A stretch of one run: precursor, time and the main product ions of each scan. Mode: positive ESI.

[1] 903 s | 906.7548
198.961 2
226.953 55
226.983 2
263.234 4
267.266 2
334.923 2
362.926 13
384.850 2
430.913 6
498.897 2
599.502 14
600.509 3
603.520 7
603.540 7
604.552 4
605.537 7
621.482 17
622.491 3
625.492 4
625.518 12
625.558 3
626.518 8
770.863 3
906.765 100

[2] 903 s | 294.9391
199.032 8
203.069 60
204.072 7
204.871 9
207.101 10
207.884 9
209.011 8
209.155 4
209.861 5
215.060 9
221.091 8
225.051 100
226.058 20
226.951 98
226.994 6
227.024 10
233.121 11
238.909 8
247.247 10
248.093 8
259.168 7
261.230 6
264.267 9
269.164 11
277.185 6
293.245 8
293.274 7

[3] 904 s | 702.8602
200.947 6
216.923 5
225.051 17
226.952 100
284.948 4
361.021 7
361.035 5
362.928 26
385.187 5
430.914 60
430.948 7
431.912 5
431.928 5
496.996 6
498.895 15
498.917 7
566.892 14
702.856 4

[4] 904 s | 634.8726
200.951 6
225.054 24
226.951 100
226.999 5
227.957 7
232.937 5
256.963 7
258.960 6
265.040 4
267.098 5
293.049 4
294.042 7
294.936 7
333.030 6
361.026 33
362.027 6
362.925 59
363.022 4
388.918 4
409.041 4
430.914 47
497.010 7
498.895 9
498.908 8
566.878 4

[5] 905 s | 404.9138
197.134 7
200.952 100
200.975 13
207.890 7
222.884 11
224.056 8
225.051 36
226.957 14
226.971 10
227.947 7
234.090 8
236.876 7
239.148 7
242.843 7
254.971 7
267.099 14
267.918 8
267.975 9
268.971 7
269.099 9
283.044 7
288.983 9
296.805 8
297.080 7
319.991 7
339.048 8
339.144 8
347.081 8
350.899 8
356.362 7
357.965 8
360.321 14
371.146 9
374.910 7
387.170 7
403.339 7

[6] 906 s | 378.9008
195.125 100
195.138 22
196.153 19
197.020 19
199.059 31
200.913 22
200.950 19
204.078 22
207.121 21
208.875 43
213.007 24
220.882 20
222.859 27
225.150 25
233.857 26
234.959 18
238.894 20
239.183 22
240.907 33
241.029 19
241.852 26
243.937 22
245.117 27
252.958 19
254.891 38
262.855 30
267.099 92
278.923 19
310.230 21
322.949 20
323.090 20
334.912 21
335.977 22
337.964 63
338.976 43
377.324 20

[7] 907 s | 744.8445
200.953 28
220.943 6
225.058 5
226.952 100
226.976 16
242.924 7
242.941 6
253.949 7
256.958 5
267.920 8
293.038 6
306.894 7
327.013 7
336.928 7
337.939 7
361.011 6
361.035 10
362.027 8
362.923 19
378.900 6
379.027 5
402.911 6
404.914 6
430.916 21
469.147 6
472.888 8
472.908 12
482.957 5
524.920 8
528.969 6
540.887 10
577.756 5
608.849 7
608.875 22
609.889 7
612.093 8

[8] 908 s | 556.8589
200.952 15
213.006 9
216.926 30
218.921 10
225.053 38
225.066 11
226.049 9
226.951 100
226.969 27
226.987 12
227.017 11
232.894 9
236.978 11
242.930 11
242.941 12
247.048 9
272.983 9
284.907 9
284.951 21
284.985 11
288.921 14
311.040 14
325.014 9
327.014 21
352.899 36
354.908 14
354.920 9
361.026 16
362.927 16
371.232 23
372.224 13
403.073 11
412.976 10
420.885 17
422.883 8
486.975 9

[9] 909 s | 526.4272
194.958 9
198.958 14
200.950 33
201.865 9
225.050 20
226.951 100
226.971 16
232.969 10
242.922 9
256.968 24
257.247 10
265.044 9
266.936 9
268.978 9
275.886 22
285.258 9
294.969 13
299.925 17
311.041 13
316.027 9
317.051 14
320.969 20
327.202 91
334.918 23
334.928 25
344.008 9
383.873 9
388.943 15
410.909 9
414.919 11
451.049 12
463.040 9
463.057 9
469.319 11
520.816 9
526.431 9

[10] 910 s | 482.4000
200.951 14
217.867 9
225.044 16
225.056 15
226.953 100
226.987 9
241.157 8
247.948 9
260.851 11
270.001 8
275.950 8
283.174 69
283.193 18
284.175 15
288.915 8
289.918 8
307.000 12
311.042 8
327.050 9
328.031 8
333.015 9
337.208 9
340.199 10
345.083 18
347.101 8
354.152 9
361.027 21
367.059 19
369.994 9
371.221 16
387.976 14
413.368 10
413.843 14
438.385 10
452.969 8
482.406 12

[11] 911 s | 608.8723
198.956 9
200.951 55
200.973 9
218.912 8
225.049 17
225.093 10
226.054 11
226.951 83
226.977 13
242.923 12
246.930 7
267.106 8
288.919 9
294.937 8
307.032 12
311.039 9
311.150 7
325.016 7
336.928 100
341.034 6
344.989 7
355.066 9
361.031 10
362.928 14
379.028 8
399.083 6
404.916 44
404.935 11
407.021 6
408.919 16
415.971 6
426.078 6
430.904 9
430.927 14
472.903 36
591.614 6

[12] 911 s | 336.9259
198.182 18
201.004 23
215.858 12
219.978 17
225.053 91
225.066 46
225.079 36
233.884 27
234.992 19
235.944 16
236.960 21
240.876 16
242.028 12
245.116 100
245.134 19
247.125 24
252.956 17
256.967 26
267.096 17
268.103 17
268.901 28
269.951 20
271.192 27
279.880 23
286.889 19
289.066 21
293.209 22
295.928 20
303.302 23
306.161 21
319.287 19
320.201 22
321.207 21
324.870 12
335.223 20
335.245 20

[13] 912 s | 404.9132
195.125 13
200.950 100
200.987 14
208.893 19
210.998 15
218.921 17
219.941 16
223.099 15
225.077 23
225.180 15
226.950 19
227.947 13
238.925 16
244.906 20
245.112 16
246.136 14
250.183 18
263.136 17
267.918 14
275.241 16
285.186 17
290.940 18
296.191 15
300.087 20
306.863 14
311.040 22
320.004 14
322.144 19
334.134 16
336.143 14
339.037 17
348.014 15
357.059 14
362.976 17
366.006 16
379.026 23

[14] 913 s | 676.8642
200.951 93
216.923 12
218.920 7
225.033 6
225.053 39
226.953 100
227.957 8
267.096 11
272.942 8
293.035 7
294.932 10
307.033 8
310.257 6
336.923 25
361.023 12
362.916 13
379.341 9
388.847 7
392.972 14
404.912 26
404.939 9
405.915 10
406.985 10
422.885 6
430.912 9
472.907 11
472.951 8
493.125 6
495.267 39
498.903 6
503.852 10
514.988 7
540.893 20
608.876 10
608.995 6
663.427 8

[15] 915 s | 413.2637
206.980 9
214.125 9
215.065 9
225.062 17
226.954 100
226.968 21
236.079 14
237.017 9
238.147 9
244.899 12
246.121 16
257.195 10
268.005 11
269.189 10
272.970 10
274.947 11
277.065 15
277.904 9
280.890 11
288.928 19
292.897 12
296.294 10
299.936 11
301.125 10
301.143 20
339.173 9
345.074 21
345.103 16
346.064 10
346.086 10
368.894 9
383.261 10
387.968 16
397.262 15
397.284 11
413.262 36

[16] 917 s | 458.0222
198.952 54
200.952 36
200.987 14
209.115 14
212.969 15
216.924 35
218.916 15
220.930 16
225.081 16
226.952 100
226.998 14
227.953 21
233.098 14
239.148 20
247.907 15
260.923 19
267.908 13
293.935 13
302.914 22
312.182 19
322.941 14
327.017 20
330.858 27
336.938 13
343.869 14
345.083 22
346.078 15
347.997 16
356.912 18
359.983 27
368.885 14
391.029 15
397.122 17
430.962 16
455.371 18
456.220 16

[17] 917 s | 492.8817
218.921 13
220.937 22
220.952 12
224.920 8
225.043 8
225.077 10
226.951 40
232.934 8
244.990 8
254.890 9
255.984 8
268.976 8
287.180 8
288.923 100
288.937 47
289.926 22
300.923 8
306.890 8
307.805 11
313.116 8
315.184 9
331.920 15
332.996 10
355.014 13
355.833 12
356.901 14
356.923 8
357.143 8
361.031 34
397.229 8
422.905 8
423.004 20
424.024 9
450.903 8
490.120 9
491.344 8

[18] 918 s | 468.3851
226.949 11
245.118 100
246.122 14
246.136 5
254.893 5
283.174 22
283.190 7
283.194 5

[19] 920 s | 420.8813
200.951 17
204.904 13
216.920 66
218.918 26
218.942 14
225.058 26
226.046 13
226.185 10
226.951 100
226.994 12
241.105 10
244.949 10
245.124 10
285.046 11
287.052 13
288.177 11
291.053 10
297.682 10
300.916 15
300.958 12
301.144 10
311.031 12
311.166 10
313.929 11
319.993 14
322.218 13
322.969 9
351.097 11
354.000 10
355.011 14
359.223 13
373.903 11
376.976 10
387.236 10
388.234 12
419.255 13

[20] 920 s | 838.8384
216.919 4
225.056 11
226.951 100
227.958 4
294.938 6
361.028 8
362.930 18
430.910 18
498.909 6
551.504 5
565.524 4
566.890 9
568.832 4
702.867 11
703.872 5

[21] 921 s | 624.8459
200.952 22
216.920 14
216.930 21
220.934 12
225.051 50
225.078 12
226.954 100
227.955 19
247.036 8
248.928 9
272.946 10
273.937 7
288.924 12
292.940 7
293.041 9
300.893 16
310.880 7
334.929 7
352.895 36
353.025 8
356.920 14
358.935 9
361.009 9
362.917 8
369.974 7
383.882 7
420.891 17
420.909 15
422.878 12
422.996 16
424.896 11
430.904 12
440.969 7
444.976 21
488.870 7
490.876 9

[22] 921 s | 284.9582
195.050 27
199.023 51
199.112 57
201.048 65
202.058 63
205.134 71
207.099 55
216.923 31
216.964 55
229.162 41
241.021 51
247.149 55
250.174 100
250.187 88
251.135 69
251.201 33
257.782 22
259.017 63
267.111 59
267.239 51
283.263 67

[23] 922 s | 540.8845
200.953 64
200.971 9
216.921 10
225.055 28
226.951 50
229.211 5
250.983 6
257.249 7
267.100 23
268.940 9
294.933 6
294.948 5
304.799 6
311.040 7
318.796 5
327.203 26
327.235 11
335.016 6
335.033 10
336.926 100
336.959 7
344.181 5
348.963 5
352.900 6
361.026 11
362.909 11
362.929 10
368.883 5
381.806 7
404.913 13
444.972 6
447.903 7
472.902 6
474.001 5
485.816 7
503.292 5

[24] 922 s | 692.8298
200.952 12
216.922 26
218.923 8
225.046 20
225.054 15
226.057 8
226.952 100
226.966 31
242.925 14
243.944 11
245.116 11
247.031 8
267.099 20
284.953 8
287.029 7
309.941 8
346.948 8
351.002 7
361.021 10
362.912 8
362.926 16
362.981 7
394.962 7
395.003 7
404.923 8
420.885 28
422.880 14
422.971 10
424.883 8
424.902 10
430.918 20
469.335 7
488.865 7
498.895 15
512.876 7
556.863 14

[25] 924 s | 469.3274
197.030 6
200.953 19
200.972 9
204.919 5
225.050 6
226.954 23
233.203 4
245.118 100
245.154 4
246.122 17
263.007 5
263.129 8
264.130 6
267.094 6
275.894 4
283.173 19
283.181 13
286.147 6
286.184 4
305.029 4
311.039 4
330.954 6
335.024 4
335.038 7
351.008 5
387.042 6
390.963 4
469.323 25

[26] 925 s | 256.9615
195.930 32
199.093 68
203.067 49
210.212 56
211.270 49
217.194 32
221.171 37
222.099 66
223.156 68
223.174 63
225.162 100
236.963 59
237.220 56
238.121 32
255.135 39

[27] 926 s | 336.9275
200.960 37
201.054 22
203.071 20
206.082 14
213.924 21
215.912 24
224.115 17
225.040 22
225.055 79
225.072 13
226.061 19
226.233 28
230.880 20
233.226 16
236.880 18
236.895 13
242.135 21
245.115 100
252.924 21
252.946 57
253.866 40
258.872 15
267.101 40
270.976 21
279.084 20
280.874 18
280.913 14
281.878 21
283.882 23
290.098 19
293.909 36
304.097 19
305.235 19
317.340 22
318.221 21
335.257 20

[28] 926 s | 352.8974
203.075 31
203.958 16
204.074 28
208.217 18
208.882 15
211.147 16
215.896 23
216.883 28
216.925 28
216.937 25
219.061 13
225.143 19
226.095 31
226.949 26
229.123 18
245.124 100
246.118 43
247.105 18
247.132 20
251.866 21
253.060 25
267.071 14
271.889 17
277.881 22
280.864 20
283.209 26
285.028 25
295.044 23
305.016 15
309.944 35
309.974 27
319.852 14
338.341 45
339.342 18
345.930 19
351.117 16

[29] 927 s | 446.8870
196.044 14
216.921 13
225.054 12
225.867 16
226.950 100
227.976 14
238.951 15
242.926 22
243.949 13
245.110 14
248.889 14
293.172 12
294.933 14
297.793 14
305.821 14
308.009 15
310.912 12
318.921 12
318.989 13
320.912 23
330.169 14
330.902 21
331.102 12
334.307 12
345.062 12
358.965 12
369.004 16
378.327 14
379.030 13
381.241 13
383.034 14
389.242 13
400.972 12
427.289 13
434.898 13
445.355 13

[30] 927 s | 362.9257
198.849 7
200.952 5
202.952 5
208.883 11
214.997 8
217.038 7
218.875 6
225.048 71
226.054 37
226.955 100
226.972 20
227.026 6
227.052 8
227.903 8
227.957 11
229.918 7
236.045 5
240.176 6
241.874 13
243.117 7
244.877 8
247.052 7
252.036 6
252.946 6
281.177 6
284.098 5
290.893 5
293.867 5
303.195 5
305.241 8
307.150 6
327.247 6
332.934 5
343.145 5
360.364 5
361.187 5
